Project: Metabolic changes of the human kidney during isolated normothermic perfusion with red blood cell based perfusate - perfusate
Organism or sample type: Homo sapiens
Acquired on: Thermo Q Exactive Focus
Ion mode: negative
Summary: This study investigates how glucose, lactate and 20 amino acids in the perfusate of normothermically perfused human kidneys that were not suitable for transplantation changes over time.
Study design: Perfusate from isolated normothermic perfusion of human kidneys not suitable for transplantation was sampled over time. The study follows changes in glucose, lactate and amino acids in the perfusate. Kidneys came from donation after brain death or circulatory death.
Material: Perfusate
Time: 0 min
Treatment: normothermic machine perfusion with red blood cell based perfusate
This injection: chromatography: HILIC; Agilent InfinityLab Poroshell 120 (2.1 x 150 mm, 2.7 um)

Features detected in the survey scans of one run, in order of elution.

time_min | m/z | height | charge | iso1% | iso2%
16.03 | 183.130 | 1.6e5 | - | - | -
16.04 | 173.104 | 2.0e5 | - | - | -
16.05 | 103.004 | 5.6e4 | - | - | -
16.05 | 174.893 | 1.5e5 | - | - | -
16.07 | 78.958 | 1.7e5 | - | - | -
16.07 | 119.001 | 5.2e4 | - | - | -
16.08 | 140.986 | 8.7e4 | - | - | -
16.09 | 125.900 | 3.7e4 | - | - | -
16.09 | 175.017 | 1.4e5 | - | - | -
16.10 | 76.970 | 6.9e4 | - | - | -
16.11 | 174.907 | 3.6e4 | - | - | -
16.11 | 147.066 | 4.5e4 | - | - | -
16.13 | 119.000 | 5.0e4 | - | - | -
16.14 | 78.958 | 1.7e5 | - | - | -
16.15 | 196.903 | 4.4e4 | - | - | -
16.25 | 174.893 | 1.3e5 | - | - | -
16.25 | 125.900 | 3.8e4 | - | - | -
16.27 | 78.959 | 1.6e5 | - | - | -
16.28 | 348.104 | 1.0e5 | - | - | -
16.29 | 175.020 | 1.4e5 | - | - | -
16.31 | 115.007 | 2.2e5 | - | - | -
16.31 | 78.958 | 1.7e5 | - | - | -
16.32 | 175.018 | 1.6e5 | - | - | -
16.32 | 76.970 | 6.8e4 | - | - | -
16.34 | 78.958 | 1.5e5 | - | - | -
16.35 | 119.001 | 5.4e4 | - | - | -
16.39 | 146.101 | 6.0e4 | - | - | -
16.43 | 78.958 | 1.5e5 | - | - | -
16.43 | 156.012 | 6.0e4 | - | - | -
16.44 | 174.893 | 1.4e5 | - | - | -
16.46 | 175.020 | 1.4e5 | - | - | -
16.46 | 119.070 | 4.7e4 | - | - | -
16.47 | 78.958 | 1.6e5 | - | - | -
16.47 | 113.024 | 3.2e4 | - | - | -
16.47 | 76.970 | 6.9e4 | - | - | -
16.49 | 125.900 | 3.8e4 | - | - | -
16.49 | 96.977 | 9.5e4 | - | - | -
16.51 | 78.959 | 8.7e4 | - | - | -
16.52 | 119.069 | 5.2e4 | - | - | -
16.53 | 140.986 | 9.1e4 | - | - | -
16.54 | 78.958 | 1.7e5 | - | - | -
16.55 | 174.893 | 1.4e5 | - | - | -
16.55 | 118.999 | 4.9e4 | - | - | -
16.57 | 76.970 | 7.3e4 | - | - | -
16.58 | 119.001 | 5.0e4 | - | - | -
16.58 | 348.104 | 1.0e5 | - | - | -
16.59 | 125.900 | 3.6e4 | - | - | -
16.61 | 175.019 | 1.6e5 | - | - | -
16.61 | 119.070 | 5.5e4 | - | - | -
16.61 | 174.893 | 1.3e5 | - | - | -
16.63 | 175.020 | 1.6e5 | - | - | -
16.64 | 105.019 | 1.3e5 | - | - | -
16.64 | 174.895 | 1.5e5 | - | - | -
16.64 | 78.958 | 1.5e5 | - | - | -
16.68 | 175.017 | 1.5e5 | - | - | -
16.71 | 78.958 | 1.6e5 | - | - | -
16.72 | 174.894 | 1.5e5 | - | - | -
16.72 | 119.000 | 5.3e4 | - | - | -
16.74 | 175.006 | 3.2e4 | - | - | -
16.76 | 120.035 | 1.6e5 | - | - | -
16.76 | 119.070 | 5.1e4 | - | - | -
16.78 | 174.896 | 1.4e5 | - | - | -
16.78 | 119.000 | 4.8e4 | - | - | -
16.78 | 125.900 | 3.4e4 | - | - | -
16.81 | 174.893 | 1.2e5 | - | - | -
16.81 | 119.069 | 4.7e4 | - | - | -
16.82 | 78.958 | 1.6e5 | - | - | -
16.82 | 175.017 | 1.3e5 | - | - | -
16.83 | 174.896 | 1.5e5 | - | - | -
16.84 | 78.958 | 1.6e5 | - | - | -
16.85 | 119.001 | 4.7e4 | - | - | -
16.85 | 119.070 | 5.2e4 | - | - | -
16.87 | 133.051 | 1.7e5 | - | - | -
16.87 | 131.071 | 6.3e4 | - | - | -
16.87 | 125.900 | 3.4e4 | - | - | -
16.90 | 174.894 | 1.5e5 | - | - | -
16.90 | 175.021 | 8.8e4 | - | - | -
16.90 | 76.970 | 6.5e4 | - | - | -
16.90 | 119.000 | 5.0e4 | - | - | -
16.93 | 174.900 | 4.0e4 | - | - | -
16.94 | 175.019 | 1.5e5 | - | - | -
16.95 | 374.866 | 4.1e4 | - | - | -
16.96 | 125.900 | 3.6e4 | - | - | -
16.97 | 174.895 | 1.4e5 | - | - | -
16.98 | 119.071 | 4.4e4 | - | - | -
17.00 | 175.019 | 1.5e5 | - | - | -
17.00 | 105.019 | 1.2e5 | - | - | -
17.00 | 119.069 | 5.6e4 | - | - | -
17.02 | 174.893 | 1.4e5 | - | - | -
17.03 | 78.958 | 1.6e5 | - | - | -
17.03 | 125.900 | 3.1e4 | - | - | -
17.03 | 175.021 | 1.1e5 | - | - | -
17.05 | 78.959 | 1.5e5 | - | - | -
17.07 | 111.000 | 6.1e4 | - | - | -
17.08 | 78.958 | 1.6e5 | - | - | -
17.09 | 175.018 | 1.4e5 | - | - | -
17.12 | 119.070 | 4.7e4 | - | - | -
17.12 | 175.020 | 1.3e5 | - | - | -
17.12 | 125.900 | 3.2e4 | - | - | -
17.13 | 78.958 | 1.3e5 | - | - | -
17.15 | 174.895 | 1.5e5 | - | - | -
17.16 | 76.970 | 6.1e4 | - | - | -
17.16 | 125.900 | 3.5e4 | - | - | -
17.17 | 175.017 | 1.3e5 | - | - | -
17.17 | 119.069 | 4.6e4 | - | - | -
17.17 | 118.999 | 4.9e4 | - | - | -
17.17 | 151.040 | 4.1e4 | - | - | -
17.18 | 78.958 | 1.5e5 | - | - | -
17.19 | 105.019 | 1.4e5 | - | - | -
17.21 | 119.000 | 5.1e4 | - | - | -
17.22 | 174.895 | 1.5e5 | - | - | -
17.26 | 125.900 | 3.2e4 | - | - | -
17.27 | 175.017 | 1.4e5 | - | - | -
17.28 | 78.958 | 1.5e5 | - | - | -
17.29 | 175.020 | 1.3e5 | - | - | -
17.29 | 119.071 | 4.8e4 | - | - | -
17.29 | 78.959 | 1.3e5 | - | - | -
17.30 | 125.900 | 3.4e4 | - | - | -
17.31 | 174.895 | 1.5e5 | - | - | -
17.31 | 119.000 | 5.4e4 | - | - | -
17.35 | 175.018 | 1.4e5 | - | - | -
17.35 | 119.069 | 5.2e4 | - | - | -
17.37 | 78.958 | 1.5e5 | - | - | -
17.37 | 111.009 | 7.8e4 | - | - | -
17.37 | 119.001 | 4.9e4 | - | - | -
17.37 | 175.021 | 7.5e4 | - | - | -
17.42 | 76.970 | 6.0e4 | - | - | -
17.43 | 174.897 | 7.0e4 | - | - | -
17.43 | 78.958 | 1.4e5 | - | - | -
17.43 | 234.976 | 8.5e4 | - | - | -
17.45 | 119.070 | 4.1e4 | - | - | -
17.46 | 174.894 | 1.5e5 | - | - | -
17.46 | 119.000 | 5.5e4 | - | - | -
17.46 | 174.900 | 3.7e4 | - | - | -
17.49 | 125.900 | 4.0e4 | - | - | -
17.49 | 78.958 | 1.4e5 | - | - | -
17.50 | 76.970 | 7.2e4 | - | - | -
17.51 | 175.017 | 1.3e5 | - | - | -
17.51 | 119.069 | 5.1e4 | - | - | -
17.51 | 174.892 | 6.1e4 | - | - | -
17.52 | 175.020 | 1.2e5 | - | - | -
17.52 | 119.070 | 4.9e4 | - | - | -
17.53 | 140.986 | 8.2e4 | - | - | -
17.55 | 78.958 | 1.5e5 | - | - | -
17.55 | 76.970 | 6.2e4 | - | - | -
17.55 | 85.029 | 5.4e4 | - | - | -
17.55 | 119.000 | 5.3e4 | - | - | -
17.60 | 119.069 | 5.3e4 | - | - | -
17.61 | 175.019 | 1.4e5 | - | - | -
17.61 | 151.061 | 4.8e4 | - | - | -
17.62 | 78.958 | 1.3e5 | - | - | -
17.63 | 174.012 | 6.1e4 | - | - | -
17.65 | 175.014 | 3.4e4 | - | - | -
17.68 | 78.958 | 1.5e5 | - | - | -
17.68 | 276.887 | 4.7e4 | - | - | -
17.68 | 174.893 | 1.2e5 | - | - | -
17.69 | 130.060 | 3.1e4 | - | - | -
17.70 | 174.894 | 1.4e5 | - | - | -
17.70 | 119.000 | 5.3e4 | - | - | -
17.71 | 76.970 | 6.7e4 | - | - | -
17.75 | 174.900 | 3.7e4 | - | - | -
17.76 | 119.069 | 5.2e4 | - | - | -
17.77 | 78.958 | 1.5e5 | - | - | -
17.78 | 125.900 | 3.1e4 | - | - | -
17.80 | 175.019 | 1.4e5 | - | - | -
17.80 | 129.056 | 2.4e5 | - | - | -
17.80 | 174.907 | 3.0e4 | - | - | -
17.81 | 229.002 | 8.1e4 | - | - | -
17.82 | 119.000 | 5.4e4 | - | - | -
17.83 | 174.894 | 1.5e5 | - | - | -
17.83 | 125.900 | 3.8e4 | - | - | -
17.84 | 159.078 | 3.1e4 | - | - | -
17.86 | 78.958 | 1.4e5 | - | - | -
17.86 | 175.017 | 1.2e5 | - | - | -
17.88 | 76.970 | 6.5e4 | - | - | -
17.91 | 119.000 | 5.1e4 | - | - | -
17.93 | 119.001 | 4.3e4 | - | - | -
17.93 | 125.900 | 3.5e4 | - | - | -
17.95 | 78.958 | 1.3e5 | - | - | -
17.96 | 175.017 | 1.3e5 | - | - | -
17.96 | 119.069 | 5.3e4 | - | - | -
17.99 | 143.071 | 7.6e4 | - | - | -
18.00 | 92.034 | 2.5e5 | - | - | -
18.00 | 175.020 | 1.1e5 | - | - | -
18.00 | 360.958 | 8.6e4 | - | - | -
18.00 | 119.071 | 4.3e4 | - | - | -
18.01 | 119.000 | 5.3e4 | - | - | -
18.04 | 175.018 | 1.3e5 | - | - | -
18.04 | 119.069 | 5.3e4 | - | - | -
18.05 | 171.103 | 1.3e5 | 1 | 12 | -
18.05 | 122.025 | 4.0e4 | - | - | -
18.06 | 175.020 | 1.1e5 | - | - | -
18.07 | 125.900 | 3.2e4 | - | - | -
18.08 | 174.896 | 1.3e5 | - | - | -
18.10 | 125.900 | 3.2e4 | - | - | -
18.11 | 78.959 | 1.3e5 | - | - | -
18.12 | 174.893 | 1.1e5 | - | - | -
18.14 | 125.900 | 3.5e4 | - | - | -
18.14 | 76.970 | 6.4e4 | - | - | -
18.15 | 228.004 | 1.0e5 | - | - | -
18.16 | 78.958 | 1.2e5 | - | - | -
18.18 | 236.972 | 3.5e4 | - | - | -
18.21 | 175.018 | 1.3e5 | - | - | -
18.21 | 78.958 | 1.2e5 | - | - | -
18.21 | 119.069 | 5.5e4 | - | - | -
18.24 | 78.959 | 1.1e5 | - | - | -
18.26 | 119.001 | 5.0e4 | - | - | -
18.26 | 342.947 | 4.6e4 | - | - | -
18.27 | 76.970 | 7.3e4 | - | - | -
18.28 | 175.017 | 1.2e5 | - | - | -
18.28 | 119.069 | 5.5e4 | - | - | -
18.32 | 125.900 | 3.5e4 | - | - | -
18.35 | 175.020 | 9.2e4 | - | - | -
18.36 | 174.899 | 3.9e4 | - | - | -
18.41 | 129.019 | 2.0e5 | - | - | -
18.41 | 276.880 | 8.1e4 | - | - | -
18.41 | 434.833 | 3.8e4 | - | - | -
18.43 | 174.899 | 4.4e4 | - | - | -
18.43 | 95.980 | 1.6e5 | - | - | -
18.47 | 114.936 | 4.0e4 | - | - | -
18.47 | 76.970 | 7.5e4 | - | - | -
18.49 | 196.895 | 8.4e4 | - | - | -
18.50 | 162.982 | 7.5e4 | - | - | -
18.50 | 111.009 | 7.4e4 | - | - | -
18.56 | 76.970 | 7.3e4 | - | - | -
18.58 | 125.900 | 3.8e4 | - | - | -
18.62 | 168.980 | 1.4e5 | - | - | -
18.62 | 428.911 | 4.1e4 | - | - | -
18.63 | 353.859 | 5.1e4 | - | - | -
18.63 | 125.900 | 3.5e4 | - | - | -
18.63 | 288.082 | 5.9e4 | - | - | -
18.63 | 384.904 | 3.1e4 | - | - | -
18.64 | 140.986 | 1.0e5 | - | - | -
18.66 | 202.036 | 4.6e4 | - | - | -
18.67 | 76.970 | 8.1e4 | - | - | -
18.68 | 334.849 | 1.9e5 | - | - | -
18.68 | 136.991 | 7.4e4 | - | - | -
18.68 | 412.826 | 3.4e4 | - | - | -
18.69 | 352.859 | 2.9e5 | - | - | -
18.69 | 368.944 | 7.7e4 | - | - | -
18.69 | 324.937 | 6.8e4 | - | - | -
18.69 | 372.971 | 4.7e4 | - | - | -
18.70 | 335.848 | 3.9e4 | - | - | -
18.70 | 306.926 | 3.6e4 | - | - | -
18.71 | 167.983 | 2.1e5 | - | - | -
18.71 | 236.920 | 8.6e4 | - | - | -
18.71 | 430.837 | 5.5e4 | - | - | -
18.72 | 332.084 | 1.5e5 | - | - | -
18.72 | 390.878 | 7.3e4 | - | - | -
18.72 | 125.900 | 3.1e4 | - | - | -
18.78 | 125.900 | 3.2e4 | - | - | -
18.79 | 95.980 | 2.0e5 | - | - | -
18.83 | 314.898 | 3.5e4 | - | - | -
18.85 | 408.889 | 9.8e4 | - | - | -
18.85 | 148.973 | 4.2e4 | - | - | -
18.86 | 294.890 | 1.5e5 | 1 | 12 | -
18.86 | 294.993 | 1.3e5 | - | - | -
18.86 | 235.923 | 1.2e5 | - | - | -
18.86 | 313.900 | 4.6e4 | - | - | -
18.86 | 372.868 | 4.3e4 | - | - | -
18.86 | 298.895 | 4.5e4 | - | - | -
18.86 | 125.900 | 3.7e4 | - | - | -
18.87 | 175.020 | 6.0e4 | - | - | -
18.87 | 119.070 | 5.4e4 | - | - | -
18.87 | 216.912 | 3.2e4 | - | - | -
18.88 | 245.015 | 1.1e5 | - | - | -
18.88 | 349.099 | 8.0e4 | - | - | -
18.89 | 79.956 | 3.2e4 | - | - | -
18.90 | 293.997 | 4.0e4 | - | - | -
18.91 | 95.980 | 1.9e5 | - | - | -
18.92 | 76.970 | 9.3e4 | - | - | -
18.92 | 288.082 | 7.6e4 | - | - | -
18.92 | 191.056 | 3.3e4 | - | - | -
18.92 | 356.908 | 5.4e4 | - | - | -
18.92 | 467.048 | 3.6e4 | - | - | -
18.92 | 125.900 | 3.2e4 | - | - | -
18.93 | 157.006 | 1.1e5 | - | - | -
18.93 | 331.910 | 7.9e4 | - | - | -
18.94 | 174.895 | 5.4e4 | - | - | -
18.95 | 253.933 | 9.8e4 | - | - | -
18.97 | 119.000 | 5.1e4 | - | - | -
18.98 | 344.998 | 4.1e4 | - | - | -
18.99 | 96.977 | 1.3e5 | - | - | -
18.99 | 254.931 | 7.6e4 | - | - | -
19.00 | 197.903 | 4.1e4 | - | - | -
19.01 | 297.153 | 3.0e4 | - | - | -
19.02 | 265.148 | 7.9e4 | - | - | -
19.02 | 173.072 | 5.6e4 | - | - | -
19.02 | 125.900 | 4.1e4 | - | - | -
19.04 | 174.899 | 4.2e4 | - | - | -
19.04 | 76.970 | 9.7e4 | - | - | -
19.05 | 288.949 | 3.6e4 | - | - | -
19.06 | 96.960 | 9.4e4 | - | - | -
19.06 | 424.077 | 4.3e4 | - | - | -
19.06 | 309.174 | 3.3e4 | - | - | -
19.06 | 175.018 | 4.7e4 | - | - | -
19.06 | 119.069 | 4.5e4 | - | - | -
19.08 | 190.036 | 4.2e4 | - | - | -
19.09 | 139.007 | 3.9e4 | - | - | -
19.11 | 357.103 | 3.2e4 | - | - | -
19.12 | 125.900 | 4.8e4 | - | - | -
19.14 | 96.977 | 1.2e5 | - | - | -
19.14 | 270.926 | 3.1e4 | - | - | -
19.14 | 119.071 | 4.4e4 | - | - | -
19.14 | 175.020 | 3.7e4 | - | - | -
19.15 | 76.970 | 8.7e4 | - | - | -
19.16 | 188.059 | 3.5e4 | - | - | -
19.17 | 167.987 | 5.1e4 | - | - | -
19.17 | 174.899 | 4.5e4 | - | - | -
19.17 | 125.900 | 4.7e4 | - | - | -
19.18 | 285.919 | 6.1e4 | - | - | -
19.18 | 119.069 | 5.0e4 | - | - | -
19.18 | 112.955 | 4.1e4 | - | - | -
19.19 | 216.854 | 8.4e4 | - | - | -
19.19 | 213.964 | 4.6e4 | - | - | -
19.20 | 273.883 | 1.4e5 | - | - | -
19.22 | 96.977 | 1.4e5 | - | - | -
19.22 | 254.939 | 4.9e4 | - | - | -
19.22 | 388.893 | 4.2e4 | - | - | -
19.22 | 284.920 | 2.8e5 | - | - | -
19.23 | 78.958 | 4.0e4 | - | - | -
19.26 | 125.900 | 3.9e4 | - | - | -
19.26 | 350.861 | 3.8e4 | - | - | -
19.27 | 158.952 | 1.0e5 | - | - | -
19.28 | 119.070 | 4.6e4 | - | - | -
19.28 | 332.917 | 3.3e4 | - | - | -
19.31 | 76.970 | 1.0e5 | - | - | -
19.34 | 125.900 | 4.4e4 | - | - | -
19.35 | 118.999 | 4.4e4 | - | - | -
19.36 | 236.929 | 9.0e4 | - | - | -
19.38 | 167.057 | 1.8e5 | - | - | -
19.38 | 125.900 | 4.5e4 | - | - | -
19.38 | 270.889 | 4.2e4 | - | - | -
19.40 | 96.977 | 1.3e5 | - | - | -
19.40 | 76.970 | 1.1e5 | - | - | -
19.41 | 137.036 | 3.2e4 | - | - | -
19.41 | 270.062 | 4.9e4 | - | - | -
19.41 | 147.947 | 4.8e4 | - | - | -
19.42 | 123.022 | 7.6e4 | - | - | -
19.44 | 96.977 | 1.3e5 | - | - | -
19.44 | 119.000 | 4.8e4 | - | - | -
19.47 | 125.900 | 4.4e4 | - | - | -
19.47 | 196.910 | 9.6e4 | - | - | -
19.48 | 436.059 | 1.1e5 | - | - | -
19.50 | 76.970 | 1.1e5 | - | - | -
19.51 | 290.108 | 4.2e4 | - | - | -
19.51 | 125.900 | 3.8e4 | - | - | -
19.51 | 79.956 | 3.1e4 | - | - | -
19.52 | 174.899 | 4.9e4 | - | - | -
19.55 | 119.069 | 4.4e4 | - | - | -
19.56 | 125.900 | 4.0e4 | - | - | -
19.59 | 125.900 | 3.9e4 | - | - | -
19.61 | 76.970 | 1.1e5 | - | - | -
19.61 | 272.063 | 1.1e5 | - | - | -
19.61 | 119.071 | 4.0e4 | - | - | -
19.63 | 96.977 | 1.4e5 | - | - | -
19.63 | 232.979 | 1.5e5 | - | - | -
19.63 | 79.956 | 3.3e4 | - | - | -
19.65 | 348.934 | 4.3e4 | 1 | 34 | -
19.66 | 168.050 | 1.5e5 | - | - | -
19.67 | 119.001 | 4.3e4 | - | - | -
19.67 | 186.077 | 9.8e4 | - | - | -
19.68 | 132.030 | 3.3e4 | - | - | -
19.69 | 119.071 | 3.8e4 | - | - | -
19.69 | 125.900 | 3.7e4 | - | - | -
19.70 | 615.175 | 7.3e4 | - | - | -
19.72 | 229.119 | 7.7e4 | - | - | -
19.74 | 79.957 | 3.2e4 | - | - | -
19.79 | 96.977 | 1.5e5 | - | - | -
19.80 | 125.900 | 4.0e4 | - | - | -
19.83 | 368.082 | 1.2e5 | - | - | -
19.84 | 96.977 | 1.4e5 | - | - | -
19.87 | 140.986 | 6.2e4 | - | - | -
19.91 | 187.072 | 3.9e4 | - | - | -
19.94 | 244.961 | 7.8e4 | - | - | -
19.94 | 184.994 | 1.1e5 | - | - | -
19.94 | 292.115 | 4.4e4 | - | - | -
19.94 | 125.900 | 3.8e4 | - | - | -
19.94 | 119.070 | 3.5e4 | - | - | -
19.96 | 96.977 | 1.3e5 | - | - | -
19.98 | 76.970 | 1.3e5 | - | - | -
19.99 | 249.987 | 4.5e4 | - | - | -
19.99 | 125.900 | 3.8e4 | - | - | -
19.99 | 209.934 | 3.5e4 | - | - | -
20.04 | 119.071 | 3.5e4 | - | - | -
20.04 | 220.971 | 6.9e4 | - | - | -
20.04 | 222.968 | 3.3e4 | - | - | -
20.05 | 119.000 | 3.9e4 | - | - | -
20.06 | 96.977 | 1.4e5 | - | - | -
20.06 | 157.976 | 5.5e4 | - | - | -
20.07 | 248.989 | 4.1e4 | - | - | -
20.12 | 125.900 | 4.3e4 | - | - | -
20.13 | 96.977 | 1.5e5 | - | - | -
20.17 | 76.970 | 1.3e5 | - | - | -
20.18 | 125.900 | 3.7e4 | - | - | -
20.23 | 236.953 | 1.1e5 | - | - | -
20.24 | 119.071 | 3.2e4 | - | - | -
20.25 | 96.977 | 1.4e5 | - | - | -
20.29 | 125.900 | 3.4e4 | - | - | -
20.31 | 237.950 | 1.3e5 | - | - | -
